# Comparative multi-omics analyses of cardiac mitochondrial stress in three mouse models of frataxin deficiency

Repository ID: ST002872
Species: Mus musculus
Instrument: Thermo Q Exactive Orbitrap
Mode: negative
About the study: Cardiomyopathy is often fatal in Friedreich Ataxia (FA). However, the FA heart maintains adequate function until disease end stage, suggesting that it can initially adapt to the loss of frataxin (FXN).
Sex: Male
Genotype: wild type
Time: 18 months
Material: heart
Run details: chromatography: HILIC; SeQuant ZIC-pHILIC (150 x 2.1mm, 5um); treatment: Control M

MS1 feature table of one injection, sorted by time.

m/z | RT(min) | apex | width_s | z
317.018 | 9.18 | 6.5e4 | 15 | -
132.982 | 9.18 | 5.2e4 | 49 | -
172.830 | 9.18 | 4.0e4 | 14 | -
121.944 | 9.18 | 3.4e4 | 42 | -
206.994 | 9.18 | 3.3e4 | 18 | -
157.062 | 9.18 | 3.3e4 | 35 | -
284.990 | 9.18 | 2.0e4 | 41 | -
219.992 | 9.18 | 1.9e4 | 19 | -
143.054 | 9.18 | 1.4e4 | 9 | -
283.028 | 9.20 | 1.4e5 | 47 | 1
374.992 | 9.20 | 9.9e4 | 40 | -
381.009 | 9.20 | 7.9e4 | 47 | -
118.969 | 9.20 | 4.9e4 | 47 | -
92.928 | 9.20 | 3.9e4 | 20 | -
282.981 | 9.20 | 3.0e4 | 12 | -
177.048 | 9.20 | 2.1e4 | 6 | -
132.066 | 9.20 | 1.9e4 | 21 | -
176.981 | 9.22 | 7.2e4 | 44 | -
150.001 | 9.22 | 4.5e4 | 5 | -
125.991 | 9.22 | 2.7e4 | 15 | -
108.996 | 9.22 | 2.3e4 | 29 | -
79.957 | 9.22 | 1.9e4 | 14 | -
135.056 | 9.22 | 1.9e4 | 64 | -
244.985 | 9.22 | 1.8e4 | 30 | -
292.031 | 9.22 | 1.8e4 | 39 | -
350.947 | 9.22 | 1.7e4 | 21 | -
276.958 | 9.22 | 1.5e4 | 10 | -
175.072 | 9.22 | 1.4e4 | 10 | -
168.078 | 9.24 | 1.5e5 | 13 | -
156.005 | 9.24 | 1.4e5 | 106 | -
149.989 | 9.24 | 3.5e4 | 59 | -
463.012 | 9.24 | 2.7e4 | 41 | -
125.900 | 9.24 | 2.4e4 | 15 | -
149.010 | 9.24 | 2.1e4 | 44 | -
334.970 | 9.24 | 2.1e4 | 21 | -
243.062 | 9.24 | 1.6e4 | 11 | -
201.088 | 9.24 | 1.5e4 | 9 | -
80.975 | 9.24 | 1.4e4 | 6 | -
209.969 | 9.26 | 7.4e4 | 16 | -
182.950 | 9.26 | 3.5e4 | 15 | -
143.021 | 9.26 | 2.5e4 | 92 | -
523.020 | 9.26 | 2.2e4 | 37 | -
118.030 | 9.26 | 1.6e4 | 38 | -
194.955 | 9.28 | 5.0e4 | 44 | -
300.009 | 9.28 | 2.3e4 | 43 | -
216.992 | 9.28 | 2.3e4 | 30 | -
130.042 | 9.31 | 4.7e4 | 5 | -
193.013 | 9.31 | 4.1e4 | 20 | -
178.978 | 9.31 | 3.4e4 | 38 | -
397.029 | 9.31 | 3.0e4 | 19 | -
204.000 | 9.31 | 2.1e4 | 32 | -
216.994 | 9.31 | 1.6e4 | 10 | -
173.093 | 9.33 | 1.5e5 | 14 | -
167.035 | 9.33 | 5.7e4 | 70 | -
150.001 | 9.33 | 4.6e4 | 9 | -
145.062 | 9.33 | 4.1e4 | 19 | -
321.043 | 9.33 | 3.3e4 | 20 | -
109.008 | 9.33 | 2.4e4 | 18 | -
315.026 | 9.35 | 3.3e4 | 17 | -
97.004 | 9.35 | 2.7e4 | 23 | -
177.048 | 9.35 | 2.1e4 | 18 | -
318.932 | 9.35 | 2.1e4 | 21 | -
112.012 | 9.35 | 1.8e4 | 6 | -
89.015 | 9.35 | 1.7e4 | 10 | -
119.039 | 9.35 | 1.6e4 | 17 | -
479.032 | 9.35 | 1.6e4 | 11 | -
171.077 | 9.35 | 1.4e4 | 14 | -
220.032 | 9.37 | 4.1e4 | 19 | -
158.034 | 9.37 | 2.1e4 | 14 | -
137.010 | 9.37 | 1.9e4 | 55 | -
213.067 | 9.37 | 1.7e4 | 14 | -
177.092 | 9.37 | 1.6e4 | 8 | -
161.010 | 9.37 | 1.4e4 | 9 | -
149.945 | 9.37 | 1.4e4 | 32 | -
183.041 | 9.37 | 1.3e4 | 17 | -
239.040 | 9.39 | 8.6e4 | 18 | -
114.031 | 9.39 | 7.7e4 | 22 | -
171.066 | 9.39 | 6.9e4 | 99 | -
130.042 | 9.39 | 4.5e4 | 15 | -
214.996 | 9.39 | 3.8e4 | 22 | -
417.571 | 9.39 | 2.2e4 | 22 | -
356.964 | 9.39 | 2.2e4 | 39 | -
149.045 | 9.41 | 6.0e4 | 19 | -
190.072 | 9.41 | 2.6e4 | 14 | -
181.050 | 9.41 | 1.8e4 | 22 | -
149.988 | 9.43 | 4.2e4 | 70 | -
109.000 | 9.43 | 2.6e4 | 118 | -
165.041 | 9.43 | 1.4e4 | 9 | -
192.088 | 9.45 | 5.5e4 | 14 | -
166.054 | 9.45 | 2.4e4 | 64 | -
144.981 | 9.45 | 1.6e4 | 36 | -
148.023 | 9.45 | 1.5e4 | 14 | -
150.001 | 9.48 | 4.8e4 | 62 | -
419.064 | 9.48 | 3.2e4 | 13 | -
242.014 | 9.48 | 2.4e4 | 24 | -
125.900 | 9.48 | 2.3e4 | 24 | -
109.008 | 9.48 | 2.2e4 | 22 | -
241.093 | 9.48 | 2.2e4 | 14 | -
420.144 | 9.48 | 2.0e4 | 9 | -
173.057 | 9.48 | 2.0e4 | 15 | -
318.096 | 9.48 | 1.3e4 | 12 | -
282.119 | 9.48 | 1.3e4 | 12 | -
244.067 | 9.50 | 1.2e5 | 18 | -
164.994 | 9.50 | 2.8e4 | 97 | -
177.048 | 9.50 | 2.4e4 | 22 | -
159.041 | 9.50 | 2.0e4 | 34 | -
119.039 | 9.50 | 1.8e4 | 24 | -
197.045 | 9.50 | 1.5e4 | 13 | -
187.015 | 9.50 | 1.4e4 | 32 | -
219.977 | 9.52 | 4.9e4 | 41 | -
305.023 | 9.52 | 2.5e4 | 44 | -
168.033 | 9.52 | 1.9e4 | 9 | -
205.025 | 9.52 | 1.6e4 | 15 | -
174.019 | 9.52 | 1.5e4 | 10 | -
185.154 | 9.52 | 1.4e4 | 13 | -
383.114 | 9.54 | 3.1e4 | 13 | -
365.031 | 9.56 | 4.1e4 | 44 | -
150.042 | 9.56 | 2.7e4 | 37 | -
175.072 | 9.56 | 2.4e4 | 10 | -
172.958 | 9.56 | 2.1e4 | 42 | -
269.212 | 9.56 | 1.5e4 | 22 | -
209.066 | 9.56 | 1.4e4 | 10 | -
218.999 | 9.56 | 1.4e4 | 9 | -
128.040 | 9.56 | 1.4e4 | 18 | -
199.072 | 9.56 | 1.3e4 | 9 | -
258.984 | 9.58 | 2.2e4 | 42 | -
130.060 | 9.58 | 1.7e4 | 43 | -
447.034 | 9.58 | 1.6e4 | 38 | -
119.031 | 9.60 | 1.4e4 | 17 | -
117.929 | 9.60 | 1.4e4 | 22 | -
274.962 | 9.63 | 4.1e4 | 44 | -
301.980 | 9.63 | 2.1e4 | 32 | -
178.973 | 9.63 | 1.8e4 | 22 | -
153.067 | 9.63 | 1.7e4 | 70 | -
246.981 | 9.65 | 1.7e4 | 15 | -
246.041 | 9.65 | 1.4e4 | 5 | -
156.001 | 9.65 | 1.4e4 | 14 | -
191.046 | 9.65 | 1.4e4 | 12 | -
132.868 | 9.65 | 1.4e4 | 13 | -
164.039 | 9.67 | 1.1e5 | 13 | -
128.018 | 9.67 | 1.6e4 | 28 | -
134.895 | 9.69 | 1.5e5 | 27 | -
116.928 | 9.69 | 1.1e5 | 47 | -
253.093 | 9.69 | 6.5e4 | 20 | -
135.031 | 9.69 | 6.1e4 | 13 | -
136.891 | 9.69 | 5.0e4 | 29 | -
235.953 | 9.69 | 2.5e4 | 23 | -
181.009 | 9.69 | 2.2e4 | 43 | -
208.934 | 9.69 | 2.2e4 | 41 | -
202.029 | 9.69 | 2.0e4 | 10 | -
116.043 | 9.69 | 1.9e4 | 49 | -
135.895 | 9.69 | 1.7e4 | 23 | -
141.011 | 9.69 | 1.6e4 | 13 | -
128.030 | 9.69 | 1.4e4 | 43 | -
127.999 | 9.69 | 1.4e4 | 13 | -
223.020 | 9.71 | 7.6e4 | 48 | -
194.906 | 9.71 | 3.6e4 | 24 | -
112.987 | 9.71 | 3.6e4 | 42 | -
806.130 | 9.71 | 3.5e4 | 9 | -
114.030 | 9.71 | 2.0e4 | 11 | -
190.051 | 9.71 | 1.9e4 | 33 | -
89.029 | 9.71 | 1.8e4 | 33 | -
115.023 | 9.71 | 1.7e4 | 39 | -
199.097 | 9.71 | 1.6e4 | 29 | -
128.040 | 9.71 | 1.3e4 | 8 | -
391.571 | 9.73 | 3.9e4 | 9 | -
302.073 | 9.73 | 2.9e4 | 18 | -
275.054 | 9.73 | 2.8e4 | 14 | -
146.082 | 9.73 | 2.1e4 | 14 | -
357.079 | 9.73 | 2.0e4 | 8 | -
197.045 | 9.73 | 1.5e4 | 13 | -
95.014 | 9.73 | 1.3e4 | 6 | -
263.035 | 9.75 | 2.3e4 | 43 | -
152.071 | 9.75 | 1.6e4 | 17 | -
185.045 | 9.75 | 1.4e4 | 13 | -
370.054 | 9.78 | 4.0e4 | 5 | -
125.900 | 9.78 | 3.0e4 | 24 | -
417.571 | 9.78 | 1.6e4 | 10 | -
185.057 | 9.78 | 1.4e4 | 24 | -
188.021 | 9.80 | 1.5e5 | 10 | -
294.069 | 9.80 | 5.0e4 | 12 | -
190.018 | 9.80 | 3.5e4 | 9 | -
193.024 | 9.80 | 1.9e4 | 11 | -
113.027 | 9.80 | 1.5e4 | 31 | -
215.039 | 9.82 | 1.4e5 | 7 | -
274.177 | 9.82 | 9.0e4 | 11 | -
163.061 | 9.82 | 4.4e4 | 19 | -
211.083 | 9.82 | 4.0e4 | 7 | -
436.165 | 9.82 | 3.8e4 | 6 | -
540.216 | 9.82 | 2.7e4 | 6 | -
319.091 | 9.82 | 2.7e4 | 7 | -
454.240 | 9.82 | 2.7e4 | 5 | -
177.048 | 9.82 | 2.5e4 | 14 | -
109.008 | 9.82 | 2.3e4 | 13 | -
121.004 | 9.82 | 2.2e4 | 57 | -
245.043 | 9.82 | 2.2e4 | 11 | -
308.116 | 9.82 | 2.2e4 | 6 | -
125.044 | 9.82 | 2.1e4 | 93 | -
199.134 | 9.82 | 1.9e4 | 36 | -
243.062 | 9.84 | 1.3e4 | 22 | -
187.097 | 9.86 | 1.0e5 | 16 | -
211.039 | 9.86 | 9.4e4 | 12 | -
292.072 | 9.86 | 9.1e4 | 13 | -
310.115 | 9.86 | 8.4e4 | 13 | -
676.321 | 9.86 | 4.1e4 | 17 | -
203.104 | 9.86 | 4.0e4 | 16 | -
192.051 | 9.86 | 3.0e4 | 10 | -
285.076 | 9.86 | 2.7e4 | 11 | -
197.057 | 9.86 | 2.6e4 | 77 | -
88.037 | 9.88 | 1.1e5 | 8 | -
302.101 | 9.88 | 9.5e4 | 16 | -
430.147 | 9.88 | 7.2e4 | 21 | -
414.170 | 9.88 | 4.6e4 | 17 | -
419.178 | 9.88 | 4.1e4 | 11 | -
518.234 | 9.88 | 2.8e4 | 11 | -
137.010 | 9.88 | 1.9e4 | 11 | -
80.975 | 9.88 | 1.8e4 | 13 | -
281.093 | 9.88 | 1.6e4 | 6 | -
649.303 | 9.90 | 7.8e4 | 13 | -
238.050 | 9.90 | 2.7e4 | 11 | -
111.028 | 9.90 | 2.5e4 | 38 | -
162.056 | 9.90 | 2.3e4 | 46 | -
171.077 | 9.90 | 1.7e4 | 7 | -
284.117 | 9.92 | 5.6e4 | 27 | -
304.078 | 9.92 | 3.3e4 | 10 | -
173.045 | 9.92 | 2.9e4 | 121 | -
157.025 | 9.92 | 2.1e4 | 87 | -
169.025 | 9.92 | 2.0e4 | 72 | -
195.041 | 9.92 | 1.8e4 | 13 | -
190.072 | 9.94 | 4.9e4 | 10 | -
254.034 | 9.94 | 3.1e4 | 14 | -
114.030 | 9.94 | 2.8e4 | 14 | -
692.286 | 9.94 | 2.4e4 | 17 | -
130.081 | 9.94 | 2.4e4 | 11 | -
88.018 | 9.96 | 1.1e5 | 13 | -
359.099 | 9.96 | 8.8e4 | 19 | -
130.054 | 9.96 | 5.6e4 | 12 | -
343.122 | 9.96 | 3.7e4 | 22 | -
161.056 | 9.96 | 3.5e4 | 11 | -
787.413 | 9.96 | 2.5e4 | 8 | -
196.025 | 9.96 | 2.4e4 | 10 | -
297.108 | 9.98 | 1.5e5 | 17 | -
189.088 | 9.98 | 1.3e5 | 12 | -
228.064 | 9.98 | 1.3e5 | 12 | -
916.477 | 9.98 | 1.0e5 | 14 | 1
97.028 | 9.98 | 5.7e4 | 16 | -
272.074 | 9.98 | 5.0e4 | 24 | -
159.030 | 9.98 | 4.8e4 | 100 | -
162.041 | 9.98 | 4.3e4 | 30 | -
311.109 | 9.98 | 3.9e4 | 10 | -
117.039 | 9.98 | 3.6e4 | 74 | -
220.094 | 9.98 | 2.6e4 | 12 | -
181.025 | 9.98 | 2.4e4 | 12 | -
171.041 | 9.98 | 2.3e4 | 8 | -
288.051 | 10.00 | 1.5e5 | 23 | -
206.030 | 10.00 | 1.4e5 | 22 | -
103.004 | 10.00 | 7.4e4 | 38 | -
189.040 | 10.00 | 5.4e4 | 11 | -
154.026 | 10.00 | 5.4e4 | 106 | -
690.316 | 10.00 | 5.4e4 | 24 | -
299.105 | 10.00 | 5.4e4 | 14 | -
182.046 | 10.00 | 5.2e4 | 116 | -
559.246 | 10.00 | 3.8e4 | 22 | -
192.030 | 10.00 | 3.0e4 | 106 | -
234.098 | 10.00 | 2.7e4 | 109 | -
122.072 | 10.00 | 2.7e4 | 18 | -
245.114 | 10.00 | 2.5e4 | 7 | -
145.062 | 10.02 | 9.5e4 | 13 | -
126.020 | 10.02 | 9.0e4 | 5 | -
262.128 | 10.02 | 5.5e4 | 14 | -
378.104 | 10.02 | 3.4e4 | 10 | -
153.056 | 10.02 | 2.8e4 | 39 | -
112.047 | 10.04 | 1.5e5 | 10 | -
137.986 | 10.04 | 1.3e5 | 31 | -
130.070 | 10.04 | 7.1e4 | 14 | -
174.040 | 10.04 | 6.6e4 | 25 | -
134.025 | 10.04 | 4.6e4 | 132 | -
130.078 | 10.04 | 4.3e4 | 6 | -
151.061 | 10.04 | 3.4e4 | 7 | -
130.055 | 10.06 | 1.1e5 | 18 | -
149.024 | 10.06 | 5.7e4 | 129 | -
112.046 | 10.06 | 5.2e4 | 10 | -
130.045 | 10.06 | 3.6e4 | 8 | -
299.087 | 10.06 | 3.2e4 | 18 | -
158.126 | 10.06 | 2.7e4 | 104 | -
114.002 | 10.06 | 2.6e4 | 38 | -
112.047 | 10.08 | 1.2e5 | 16 | -
249.120 | 10.08 | 8.0e4 | 11 | -
130.024 | 10.08 | 7.3e4 | 7 | -
112.083 | 10.08 | 6.9e4 | 21 | -
130.042 | 10.08 | 6.0e4 | 41 | -
176.056 | 10.08 | 5.2e4 | 16 | -
118.084 | 10.08 | 4.5e4 | 13 | -
380.189 | 10.08 | 3.3e4 | 7 | -
210.033 | 10.08 | 2.5e4 | 14 | -
198.049 | 10.08 | 2.3e4 | 12 | -
169.007 | 10.10 | 1.3e5 | 18 | -
118.046 | 10.10 | 9.7e4 | 13 | -
209.066 | 10.10 | 6.5e4 | 23 | -
173.082 | 10.10 | 5.7e4 | 123 | -
112.021 | 10.10 | 5.2e4 | 13 | -
166.062 | 10.10 | 4.1e4 | 23 | -
139.040 | 10.10 | 4.1e4 | 89 | -
180.041 | 10.10 | 4.1e4 | 31 | -
416.201 | 10.10 | 2.2e4 | 10 | -
155.059 | 10.12 | 1.6e5 | 13 | -
142.998 | 10.12 | 1.0e5 | 19 | -
310.078 | 10.12 | 7.6e4 | 16 | -
292.067 | 10.12 | 6.6e4 | 11 | -
490.220 | 10.12 | 4.8e4 | 14 | -
127.034 | 10.12 | 4.6e4 | 23 | -
96.020 | 10.12 | 4.5e4 | 33 | -
545.252 | 10.12 | 4.0e4 | 24 | -
241.092 | 10.12 | 3.3e4 | 8 | -
202.083 | 10.12 | 3.1e4 | 10 | -
192.066 | 10.12 | 2.7e4 | 44 | -
309.094 | 10.12 | 2.4e4 | 12 | -
283.068 | 10.12 | 2.2e4 | 8 | -
206.046 | 10.12 | 2.1e4 | 11 | -
98.007 | 10.14 | 1.2e5 | 17 | -
132.030 | 10.14 | 1.0e5 | 20 | -
192.023 | 10.14 | 7.3e4 | 50 | -
115.015 | 10.14 | 4.8e4 | 121 | -
119.048 | 10.14 | 4.5e4 | 13 | -
253.987 | 10.14 | 4.1e4 | 10 | -
176.046 | 10.14 | 3.8e4 | 19 | -
125.900 | 10.14 | 3.7e4 | 7 | -
328.078 | 10.14 | 3.2e4 | 12 | -
136.051 | 10.14 | 3.2e4 | 19 | -
132.038 | 10.14 | 2.9e4 | 37 | -
141.012 | 10.14 | 2.7e4 | 13 | -
294.083 | 10.14 | 2.6e4 | 33 | -
134.036 | 10.14 | 2.6e4 | 121 | -
285.131 | 10.14 | 2.5e4 | 11 | -
111.045 | 10.14 | 2.5e4 | 11 | -
97.004 | 10.14 | 2.5e4 | 18 | -
188.035 | 10.14 | 2.4e4 | 18 | -
175.051 | 10.14 | 2.1e4 | 83 | -
239.077 | 10.16 | 1.6e5 | 43 | -
72.993 | 10.16 | 1.4e5 | 191 | -
154.055 | 10.16 | 8.3e4 | 14 | -
366.108 | 10.16 | 6.1e4 | 13 | -
268.104 | 10.16 | 5.1e4 | 11 | -
291.027 | 10.16 | 4.9e4 | 75 | -
306.100 | 10.16 | 4.8e4 | 11 | -
100.040 | 10.16 | 4.8e4 | 22 | -
189.030 | 10.16 | 4.0e4 | 21 | -
206.067 | 10.16 | 3.9e4 | 15 | -
154.011 | 10.16 | 3.8e4 | 11 | -
144.038 | 10.16 | 2.3e4 | 52 | -
309.131 | 10.18 | 1.5e5 | 13 | 1
260.114 | 10.18 | 1.5e5 | 11 | -
112.055 | 10.18 | 1.5e5 | 24 | -
71.014 | 10.18 | 9.2e4 | 42 | -
118.054 | 10.18 | 7.9e4 | 13 | -
154.068 | 10.18 | 7.4e4 | 11 | -
112.057 | 10.18 | 7.3e4 | 21 | -
154.071 | 10.18 | 4.8e4 | 7 | -
161.009 | 10.18 | 4.7e4 | 29 | -
155.035 | 10.18 | 4.7e4 | 127 | -
118.057 | 10.18 | 4.3e4 | 13 | -
159.041 | 10.18 | 4.1e4 | 10 | -
225.061 | 10.18 | 3.3e4 | 19 | -
436.164 | 10.18 | 3.3e4 | 7 | -
76.012 | 10.18 | 2.7e4 | 13 | -
121.040 | 10.18 | 2.6e4 | 104 | -
291.167 | 10.18 | 2.3e4 | 6 | -
197.045 | 10.18 | 1.7e4 | 11 | -
178.072 | 10.20 | 1.0e5 | 13 | -
167.013 | 10.20 | 8.7e4 | 12 | -
271.102 | 10.20 | 6.5e4 | 10 | -
112.015 | 10.20 | 5.7e4 | 130 | -
381.132 | 10.20 | 4.7e4 | 12 | -
246.029 | 10.20 | 4.6e4 | 13 | -
215.039 | 10.20 | 3.8e4 | 8 | -
154.112 | 10.20 | 3.6e4 | 13 | -
191.067 | 10.20 | 3.4e4 | 9 | -
383.150 | 10.20 | 2.7e4 | 5 | -
190.018 | 10.20 | 2.5e4 | 5 | -
144.992 | 10.20 | 2.3e4 | 13 | -
191.010 | 10.20 | 2.3e4 | 13 | -
115.921 | 10.20 | 2.3e4 | 10 | -
154.993 | 10.20 | 2.3e4 | 73 | -
170.043 | 10.22 | 8.8e4 | 13 | -
264.058 | 10.22 | 5.0e4 | 16 | -
237.124 | 10.22 | 4.8e4 | 33 | -
112.023 | 10.22 | 3.5e4 | 18 | -
230.052 | 10.22 | 2.9e4 | 12 | -
204.030 | 10.22 | 2.6e4 | 22 | -
173.118 | 10.22 | 2.4e4 | 11 | -
201.077 | 10.22 | 2.0e4 | 9 | -
213.186 | 10.22 | 1.6e4 | 16 | -
226.039 | 10.24 | 9.4e4 | 15 | -
160.061 | 10.24 | 7.0e4 | 11 | -
89.028 | 10.24 | 6.0e4 | 6 | -
217.057 | 10.24 | 5.7e4 | 13 | -
140.986 | 10.24 | 5.4e4 | 39 | -
180.059 | 10.24 | 5.2e4 | 39 | -
331.113 | 10.24 | 5.1e4 | 6 | -
113.989 | 10.24 | 4.6e4 | 127 | -
